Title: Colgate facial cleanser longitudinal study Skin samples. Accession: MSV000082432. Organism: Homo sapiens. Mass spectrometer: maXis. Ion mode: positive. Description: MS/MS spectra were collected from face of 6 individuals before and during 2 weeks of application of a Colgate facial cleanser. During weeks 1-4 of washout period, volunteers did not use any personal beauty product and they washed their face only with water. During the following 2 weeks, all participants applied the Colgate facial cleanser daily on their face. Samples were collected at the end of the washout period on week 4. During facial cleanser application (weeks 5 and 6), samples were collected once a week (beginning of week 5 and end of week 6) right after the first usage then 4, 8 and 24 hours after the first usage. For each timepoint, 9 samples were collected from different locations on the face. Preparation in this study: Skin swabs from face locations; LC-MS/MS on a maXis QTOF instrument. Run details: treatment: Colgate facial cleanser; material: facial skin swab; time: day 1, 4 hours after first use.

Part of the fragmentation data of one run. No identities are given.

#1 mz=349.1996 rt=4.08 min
{"mz": [107.086,120.010,125.098,141.057,147.047,165.068,166.086,195.133,197.133,200.079,217.123,235.092,239.242,247.152,256.127,289.224,293.219,307.285,329.235,333.160,347.180,349.196], "rel_int": [0.08,0.06,0.11,0.09,0.06,0.07,0.06,0.06,0.10,0.04,0.10,0.04,0.06,0.10,0.04,0.07,0.05,0.09,0.06,0.09,0.10,1.00]}

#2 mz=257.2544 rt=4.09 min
{"mz": [103.074,105.034,133.063,135.099,163.070,163.096,164.078,173.151,181.119,193.159,199.089,199.167,212.203,213.205,227.137,239.094,239.147,241.136,255.234], "rel_int": [0.21,0.18,0.22,0.13,0.13,0.16,0.13,0.15,0.11,0.07,0.06,0.15,1.00,0.17,0.12,0.11,0.10,0.11,0.13]}

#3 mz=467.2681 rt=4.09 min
{"mz": [139.056,157.120,172.059,177.112,199.100,219.142,225.114,237.106,249.137,251.126,252.137,263.109,272.084,309.166,332.027,358.223,363.223,391.213,407.212,449.266,465.267,467.272], "rel_int": [0.07,0.06,0.09,0.07,0.06,0.08,0.07,0.06,0.06,0.28,0.09,0.07,0.11,0.06,0.06,0.07,0.07,0.07,0.06,0.10,0.31,1.00]}

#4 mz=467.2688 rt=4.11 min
{"mz": [121.102,139.051,155.098,191.089,195.014,209.113,229.134,249.109,251.127,253.128,261.110,264.097,311.222,324.095,331.223,347.202,390.198,403.152,431.229,447.226,465.252,467.271], "rel_int": [0.12,0.21,0.16,0.15,0.17,0.13,0.18,0.14,0.41,0.14,0.13,0.20,0.13,0.13,0.13,0.13,0.13,0.13,0.13,0.27,0.32,1.00]}

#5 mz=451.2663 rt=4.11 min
{"mz": [89.059,131.071,161.062,193.125,262.094,283.143,291.161,309.155,309.175,315.127,317.069,334.175,335.185,367.012,391.172,391.200,401.222,414.242,416.244,435.273,449.258,451.272], "rel_int": [0.11,0.07,0.08,0.08,0.09,0.07,0.08,0.10,0.15,0.07,0.07,0.08,0.16,0.08,0.07,0.07,0.08,0.07,0.07,0.09,0.30,1.00]}

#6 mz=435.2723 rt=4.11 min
{"mz": [151.037,156.065,161.065,166.100,167.069,201.048,209.076,219.147,225.153,261.104,310.217,319.156,336.191,362.246,373.180,377.202,399.229,400.265,417.193,418.219,433.257,435.273], "rel_int": [0.05,0.06,0.06,0.04,0.05,0.05,0.07,0.04,0.05,0.06,0.04,0.13,0.03,0.04,0.03,0.05,0.03,0.04,0.04,0.05,0.23,1.00]}

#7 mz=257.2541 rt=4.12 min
{"mz": [95.063,103.074,117.092,157.073,163.077,164.085,181.086,203.143,211.134,212.198,239.130,239.159,239.198,241.141,242.218,257.257], "rel_int": [0.29,0.13,0.15,0.23,0.64,0.13,0.09,0.17,0.20,0.52,0.66,0.19,0.19,0.29,0.15,1.00]}

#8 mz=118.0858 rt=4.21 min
{"mz": [89.062,118.086], "rel_int": [0.13,1.00]}

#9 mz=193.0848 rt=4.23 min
{"mz": [111.120,119.048,135.121,175.147,179.062,193.082], "rel_int": [0.64,0.80,0.77,0.48,1.00,0.54]}

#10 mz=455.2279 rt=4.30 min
{"mz": [145.105,156.077,159.105,167.086,189.105,211.093,225.073,234.158,239.127,240.138,267.121,295.096,354.290,359.111,370.154,370.932,395.167,425.266,439.245,453.276,453.303,455.229], "rel_int": [0.06,0.06,0.05,0.06,0.04,0.11,0.08,0.05,0.56,0.05,0.08,0.04,0.04,0.05,0.06,0.05,0.04,0.05,0.05,0.04,0.05,1.00]}

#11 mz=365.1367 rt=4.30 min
{"mz": [142.132,167.075,168.078,181.083,183.079,191.075,192.135,213.130,224.099,245.058,249.163,251.090,255.061,265.149,267.166,274.119,307.164,347.178,347.240,348.178,349.249,365.136], "rel_int": [0.22,0.23,0.13,0.19,0.18,0.12,0.16,0.12,0.19,0.14,0.14,0.11,0.11,0.13,0.19,0.14,0.14,0.11,0.23,0.16,0.11,1.00]}

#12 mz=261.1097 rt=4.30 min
{"mz": [101.063,123.118,183.145,214.233,215.123,233.079,236.987,259.151,261.113], "rel_int": [0.13,0.15,0.08,0.14,0.13,0.11,0.08,0.08,1.00]}

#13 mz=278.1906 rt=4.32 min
{"mz": [81.065,97.103,125.095,153.080,179.139,187.143,189.164,195.210,199.170,203.102,218.111,218.145,231.119,233.136,233.196,261.118,261.183,273.195], "rel_int": [0.31,0.50,0.50,0.43,0.74,0.71,0.58,0.53,0.41,0.53,0.54,0.81,0.74,1.00,0.46,0.32,0.24,0.52]}

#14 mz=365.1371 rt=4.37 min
{"mz": [97.025,123.041,163.068,166.097,167.069,209.109,209.160,221.079,252.134,267.164,273.109,277.215,319.111,319.193,320.152,321.156,343.069,343.187,363.176,363.259,365.139], "rel_int": [0.04,0.01,0.06,0.04,0.09,0.04,0.08,0.07,0.06,0.04,0.06,0.08,0.05,0.08,0.02,0.11,0.06,0.05,0.10,0.02,1.00]}

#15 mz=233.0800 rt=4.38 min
{"mz": [187.143,193.127,199.170,233.081], "rel_int": [0.13,0.22,0.35,1.00]}

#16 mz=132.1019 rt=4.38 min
{"mz": [86.095,105.065,113.062,132.105], "rel_int": [0.16,0.22,0.32,1.00]}

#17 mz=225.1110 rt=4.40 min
{"mz": [109.102,159.971,191.172,207.096,207.137,209.033,225.112], "rel_int": [0.12,0.14,0.09,0.15,0.09,0.10,1.00]}

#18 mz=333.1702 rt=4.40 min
{"mz": [97.101,114.099,133.100,149.061,149.104,150.062,155.083,165.125,167.072,191.104,246.983,249.116,299.279,311.208,315.138,316.161,331.197,331.245], "rel_int": [0.18,0.16,0.22,1.00,0.29,0.19,0.24,0.17,0.15,0.19,0.24,0.04,0.27,0.14,0.12,0.15,0.35,0.15]}

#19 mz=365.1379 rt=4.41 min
{"mz": [137.096,155.109,157.103,158.079,159.114,167.071,183.097,251.123,289.131,300.051,301.135,306.219,323.268,325.170,330.167,337.055,346.263,348.234,363.125,363.182,363.214,365.136], "rel_int": [0.10,0.18,0.12,0.11,0.19,0.18,0.08,0.13,0.09,0.13,0.10,0.12,0.19,0.08,0.08,0.09,0.14,0.10,0.10,0.10,0.45,1.00]}

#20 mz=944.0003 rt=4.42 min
{"mz": [156.093,176.117,205.051,205.067,207.067,224.133,235.137,281.196,299.158,309.111,310.074,335.189,344.072,359.149,361.125,384.224,394.035,499.312,535.240,591.350,636.331,943.998], "rel_int": [0.21,0.21,0.19,0.17,0.15,0.17,0.16,0.16,0.17,0.14,0.17,0.16,0.17,0.18,0.15,0.15,0.15,0.22,0.22,0.16,0.17,1.00]}

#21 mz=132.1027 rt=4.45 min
{"mz": [86.095,132.101], "rel_int": [0.24,1.00]}

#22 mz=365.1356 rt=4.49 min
{"mz": [111.044,159.115,167.063,193.160,201.164,202.088,209.056,212.079,213.132,241.196,245.152,277.139,300.141,302.991,319.204,324.162,345.139,346.129,347.238,363.171,363.218,365.135], "rel_int": [0.07,0.09,0.08,0.12,0.08,0.10,0.07,0.09,0.07,0.10,0.11,0.09,0.08,0.11,0.08,0.11,0.07,0.09,0.07,0.15,0.24,1.00]}

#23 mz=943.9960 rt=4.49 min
{"mz": [119.085,163.078,177.095,192.089,197.117,201.124,255.155,266.091,274.181,281.082,311.081,315.194,329.108,358.144,381.246,388.248,400.993,403.246,403.287,416.307,738.255,943.989], "rel_int": [0.13,0.17,0.20,0.18,0.16,0.14,0.16,0.17,0.24,0.19,0.13,0.14,0.15,0.21,0.13,0.17,0.18,0.19,0.16,0.14,0.17,1.00]}

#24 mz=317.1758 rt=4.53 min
{"mz": [85.098,111.113,123.115,149.064,150.133,179.069,179.109,185.131,205.091,207.111,209.133,235.049,236.064,239.137,250.128,268.123,273.221,277.141,278.105,299.165,300.167,315.147], "rel_int": [0.32,0.25,0.40,0.42,0.28,0.19,0.25,0.35,0.30,0.55,0.09,0.16,0.33,0.25,0.19,0.08,0.42,0.14,0.15,1.00,0.19,0.25]}

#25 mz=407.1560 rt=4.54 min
{"mz": [82.944,111.043,121.042,207.139,215.183,225.083,227.045,253.134,275.162,277.150,293.066,346.980,349.792,363.025,377.258,387.208,389.246,391.214,405.189,405.217,405.264,407.157], "rel_int": [0.20,0.21,0.25,0.21,0.29,0.21,0.20,0.13,0.15,0.15,0.19,0.21,0.06,0.05,0.10,0.10,0.30,0.16,0.10,0.21,0.29,1.00]}

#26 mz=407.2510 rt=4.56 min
{"mz": [101.069,139.047,149.098,161.057,176.100,189.111,203.136,209.035,211.083,223.139,251.117,251.157,258.140,325.206,331.155,369.167,374.132,385.192,391.222,391.290,405.220,407.252], "rel_int": [0.06,0.10,0.08,0.07,0.07,0.07,0.08,0.10,0.06,0.09,0.08,0.06,0.11,0.07,0.08,0.06,0.06,0.06,0.06,0.06,0.13,1.00]}

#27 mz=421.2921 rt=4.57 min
{"mz": [85.104,133.104,155.106,171.122,209.126,222.104,242.234,273.182,291.204,303.133,343.237,348.178,361.188,381.162,383.165,403.288,405.218,418.257,419.186,419.273,419.308,421.291], "rel_int": [0.10,0.10,0.05,0.05,0.07,0.07,0.06,0.08,0.05,0.07,0.04,0.06,0.05,0.06,0.05,0.06,0.05,0.05,0.06,0.13,0.11,1.00]}

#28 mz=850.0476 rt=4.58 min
{"mz": [147.116,161.141,167.147,185.131,209.080,211.058,262.050,271.167,299.940,336.224,368.985,381.198,391.244,563.967,564.958,636.002,675.978,695.985,808.002,809.020,810.029,850.042], "rel_int": [0.05,0.04,0.04,0.05,0.04,0.04,0.06,0.05,0.06,0.04,0.04,0.04,0.04,0.09,0.06,0.05,0.25,0.05,1.00,0.09,0.05,0.40]}

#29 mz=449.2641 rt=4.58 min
{"mz": [115.956,139.051,158.083,177.099,185.128,189.067,221.083,227.130,237.089,243.174,277.112,277.149,279.173,304.184,341.242,387.085,393.084,412.219,429.251,433.282,447.253,449.259], "rel_int": [0.05,0.04,0.06,0.06,0.04,0.04,0.05,0.07,0.04,0.04,0.05,0.05,0.05,0.05,0.07,0.05,0.04,0.05,0.05,0.04,0.12,1.00]}

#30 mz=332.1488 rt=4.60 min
{"mz": [93.072,139.934,149.060,161.069,167.070,184.071,205.094,219.137,261.190,271.172,309.179,330.233,330.273], "rel_int": [0.32,0.09,1.00,0.29,0.27,0.37,0.27,0.17,0.30,0.26,0.27,0.21,0.16]}

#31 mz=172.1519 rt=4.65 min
{"mz": [100.075,114.092,125.098,126.094,128.107,132.100,140.105,142.121,156.140,168.137,169.150,170.157,172.150], "rel_int": [0.24,0.42,0.16,0.13,1.00,0.15,0.13,0.26,0.17,0.19,0.15,0.18,0.50]}

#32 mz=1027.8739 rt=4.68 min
{"mz": [177.099,183.116,193.122,218.124,239.181,240.237,241.233,247.135,267.128,305.167,338.116,343.295,344.295,351.243,363.180,440.240,547.298,591.315,592.323,674.424,732.396,1023.558], "rel_int": [0.21,0.26,0.15,0.21,0.25,1.00,0.70,0.16,0.23,0.20,0.18,0.95,0.24,0.31,0.18,0.18,0.17,0.15,0.19,0.24,0.15,0.18]}

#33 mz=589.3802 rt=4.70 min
{"mz": [111.114,113.130,139.145,140.154,165.055,169.051,179.075,193.092,206.097,207.108,208.109,221.118,235.145,255.151,277.183,278.186,279.180,289.107,317.170,338.161,339.152,587.321], "rel_int": [0.14,0.12,0.08,0.08,0.08,0.11,0.23,0.14,0.08,0.58,0.17,0.43,0.10,0.08,1.00,0.33,0.11,0.08,0.15,0.09,0.14,0.10]}

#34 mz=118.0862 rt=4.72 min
{"mz": [117.089,118.086,118.121], "rel_int": [0.11,1.00,0.13]}

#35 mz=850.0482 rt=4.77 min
{"mz": [227.925,235.982,248.910,250.909,299.929,317.938,319.938,339.937,431.949,451.956,471.958,523.969,543.960,563.969,635.958,655.967,675.983,676.982,808.000,809.001,810.011,850.047], "rel_int": [0.03,0.02,0.04,0.03,0.09,0.02,0.04,0.04,0.03,0.03,0.02,0.02,0.04,0.06,0.03,0.04,0.10,0.02,1.00,0.14,0.03,0.38]}

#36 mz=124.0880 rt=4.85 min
{"mz": [97.098,124.088], "rel_int": [0.15,1.00]}

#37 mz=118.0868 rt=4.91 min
{"mz": [117.931,118.040,118.063,118.085], "rel_int": [0.17,0.09,0.14,1.00]}

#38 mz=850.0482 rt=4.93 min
{"mz": [319.933,543.951,563.974,635.979,655.969,675.992,808.001,809.001,850.048], "rel_int": [0.04,0.03,0.04,0.03,0.04,0.07,1.00,0.15,0.41]}

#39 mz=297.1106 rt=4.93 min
{"mz": [89.057,97.101,133.065,144.110,151.115,173.152,194.947,209.181,239.226,257.262,258.249,260.201,265.245,266.931,278.769,280.262,297.110], "rel_int": [0.17,0.16,0.11,0.14,0.14,0.11,0.13,0.12,0.09,0.24,0.13,0.12,0.13,0.14,0.08,0.20,1.00]}

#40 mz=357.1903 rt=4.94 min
{"mz": [95.085,119.083,139.112,142.098,149.110,159.087,167.077,173.137,183.172,197.190,204.153,212.216,241.081,254.248,255.253,261.079,277.210,279.194,281.193,283.197,327.215,341.252], "rel_int": [0.03,0.03,0.02,0.02,0.02,0.02,0.02,0.02,0.02,0.04,0.02,0.02,0.02,1.00,0.22,0.03,0.02,0.03,0.03,0.02,0.03,0.08]}

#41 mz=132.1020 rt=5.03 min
{"mz": [131.087,132.101], "rel_int": [0.14,1.00]}

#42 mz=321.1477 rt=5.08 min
{"mz": [125.062,135.079,172.140,191.827,197.130,212.239,215.081,217.142,245.188,259.215,262.222,303.210,303.239,321.146], "rel_int": [0.07,0.12,0.07,0.03,0.08,0.10,0.10,0.12,0.09,0.09,0.05,0.08,0.07,1.00]}

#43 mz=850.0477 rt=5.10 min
{"mz": [161.041,201.134,221.107,231.917,232.916,248.916,257.931,309.200,319.941,337.235,431.950,461.303,463.970,483.313,543.971,583.966,592.033,675.988,808.000,809.017,810.008,850.050], "rel_int": [0.06,0.05,0.05,0.05,0.04,0.04,0.05,0.04,0.10,0.04,0.06,0.04,0.06,0.04,0.07,0.05,0.04,0.11,1.00,0.29,0.05,0.48]}

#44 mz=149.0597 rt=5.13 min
{"mz": [107.087,149.061], "rel_int": [0.27,1.00]}

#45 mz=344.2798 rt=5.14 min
{"mz": [95.087,105.035,144.104,147.112,163.077,164.092,187.131,191.183,199.170,235.122,240.232,241.234,242.240,260.215,265.182,278.221,285.252,296.234,326.282,327.276,342.171,344.282], "rel_int": [0.06,0.04,0.05,0.04,0.42,0.09,0.04,0.05,0.05,0.06,0.47,0.24,0.06,0.05,0.04,0.06,0.08,0.05,0.06,0.10,0.04,1.00]}

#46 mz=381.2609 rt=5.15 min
{"mz": [105.065,139.101,175.110,202.078,219.172,239.205,258.097,283.219,293.193,299.148,307.253,321.167,324.145,327.272,341.135,345.269,351.172,353.184,361.236,364.076,379.246,381.259], "rel_int": [0.07,0.06,0.05,0.07,0.08,0.06,0.06,0.07,0.05,0.05,0.06,0.07,0.07,0.09,0.11,0.04,0.02,0.05,0.07,0.03,0.10,1.00]}

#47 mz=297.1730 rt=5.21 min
{"mz": [85.099,99.116,113.092,125.131,143.004,143.088,145.104,151.109,155.088,155.178,161.014,207.141,209.118,215.184,245.226,249.186,251.163,257.257,267.159,275.254,279.232,280.254], "rel_int": [1.00,0.21,0.20,0.30,0.38,0.30,0.29,0.32,0.33,0.23,0.33,0.16,0.18,0.29,0.26,0.23,0.30,0.46,0.16,0.30,0.48,0.26]}

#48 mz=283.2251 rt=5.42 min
{"mz": [95.084,109.100,141.058,141.125,163.147,181.157,194.941,209.193,225.224,239.166,240.235,243.231,249.180,253.254,265.143,265.184,265.258,283.229], "rel_int": [0.04,0.05,0.05,0.08,0.05,0.05,0.05,0.10,0.05,0.09,0.05,0.13,0.05,0.04,0.05,0.06,0.06,1.00]}

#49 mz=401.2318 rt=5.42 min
{"mz": [107.070,133.091,149.065,151.093,155.106,187.027,191.114,195.133,205.039,249.195,261.244,305.268,321.272,322.296,341.203,361.165,371.191,379.180,379.203,381.148,381.172,399.331], "rel_int": [0.38,0.09,0.09,0.18,0.08,0.26,0.10,0.09,0.15,0.07,1.00,0.18,0.09,0.07,0.59,0.08,0.08,0.07,0.07,0.07,0.10,0.08]}

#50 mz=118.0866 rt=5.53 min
{"mz": [117.072,118.086,118.120], "rel_int": [0.19,1.00,0.21]}

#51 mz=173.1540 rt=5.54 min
{"mz": [116.082,131.934,137.093,173.151], "rel_int": [0.22,0.36,0.12,1.00]}

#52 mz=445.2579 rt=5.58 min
{"mz": [89.058,161.091,173.072,177.112,180.105,195.128,196.133,243.154,261.028,276.140,303.147,305.264,306.276,307.271,349.291,351.161,363.323,389.173,425.278,443.145,443.308,445.253], "rel_int": [0.20,0.17,0.16,0.18,0.18,0.17,0.23,0.31,0.17,0.16,0.31,1.00,0.33,0.22,0.56,0.61,0.22,0.21,0.18,0.16,0.24,0.26]}

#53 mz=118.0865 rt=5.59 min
{"mz": [117.978,118.085,118.250], "rel_int": [0.18,1.00,0.07]}

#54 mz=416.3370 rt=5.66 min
{"mz": [119.087,127.154,133.063,135.085,139.079,185.118,187.147,190.086,191.113,221.123,240.263,265.144,321.258,336.131,357.275,368.228,371.125,397.256,401.216,401.241,413.157,416.342], "rel_int": [0.17,0.21,0.26,0.21,0.18,0.17,0.16,0.18,0.17,0.21,0.21,0.34,0.21,0.19,0.24,0.16,0.20,0.16,0.17,0.20,0.17,1.00]}

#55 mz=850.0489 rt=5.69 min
{"mz": [227.933,276.982,339.185,371.281,406.268,411.941,431.944,451.232,451.957,452.961,467.210,473.208,474.221,633.415,641.263,675.984,676.975,694.022,695.998,808.009,809.010,850.051], "rel_int": [0.04,0.04,0.03,0.10,0.04,0.03,0.04,0.07,0.06,0.04,0.04,0.07,0.07,0.03,0.04,0.26,0.04,0.03,0.04,1.00,0.14,0.40]}

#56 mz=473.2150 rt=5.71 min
{"mz": [95.048,133.087,189.124,193.165,207.168,209.945,221.135,237.098,237.173,239.152,240.151,245.196,287.233,303.176,319.147,353.263,369.273,393.278,393.323,394.256,394.324,473.217], "rel_int": [0.01,0.01,0.01,0.02,0.01,0.01,0.01,0.01,0.01,0.11,0.01,0.01,0.01,0.01,0.01,0.02,0.01,0.01,0.06,0.01,0.02,1.00]}

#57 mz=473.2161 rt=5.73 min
{"mz": [89.059,133.086,177.114,221.136,239.149,287.257,393.263,393.321,394.326,395.331,473.215], "rel_int": [0.05,0.07,0.04,0.02,0.15,0.04,0.03,1.00,0.18,0.04,0.79]}

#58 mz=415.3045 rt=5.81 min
{"mz": [118.088,119.085,149.060,154.930,172.943,182.097,191.143,227.050,227.184,265.149,273.098,275.147,281.139,283.080,295.185,355.350,369.161,379.327,388.178,396.303,413.271,415.307], "rel_int": [0.11,0.15,0.10,0.14,0.17,0.10,0.12,0.11,0.12,0.10,0.08,0.08,0.10,0.11,0.06,0.08,0.15,0.08,0.09,0.15,0.14,1.00]}

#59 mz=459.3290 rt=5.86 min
{"mz": [107.085,127.076,167.103,184.046,189.087,284.273,326.310,347.806,424.365,441.397,442.355,457.288,457.326,459.327], "rel_int": [0.17,0.16,0.13,0.07,0.15,0.16,0.13,0.07,0.12,0.15,0.07,0.10,0.12,1.00]}

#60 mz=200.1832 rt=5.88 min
{"mz": [128.108,163.148,168.137,170.159,181.165,182.165], "rel_int": [0.51,1.00,0.41,0.15,0.26,0.43]}

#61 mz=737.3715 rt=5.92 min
{"mz": [117.094,127.076,133.089,161.112,177.110,177.132,221.082,245.235,249.153,331.171,359.182,381.173,399.269,579.343,617.426,618.436,635.421,636.440,657.476,658.488,735.432,737.374], "rel_int": [0.05,0.04,0.07,0.04,0.05,0.04,0.04,0.03,0.04,0.04,0.04,0.13,0.05,0.03,0.03,0.05,0.03,0.04,0.26,0.11,0.04,1.00]}

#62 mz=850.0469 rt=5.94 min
{"mz": [155.005,257.281,299.928,317.939,319.937,320.917,359.953,431.950,451.954,543.965,563.960,583.970,655.978,675.978,767.510,768.523,769.530,807.754,808.002,809.007,810.004,850.053], "rel_int": [0.03,0.03,0.04,0.04,0.07,0.02,0.02,0.05,0.03,0.04,0.03,0.03,0.04,0.11,0.35,0.23,0.05,0.03,1.00,0.14,0.03,0.34]}

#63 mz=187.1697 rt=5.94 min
{"mz": [101.062,168.106,187.171], "rel_int": [0.13,0.12,1.00]}
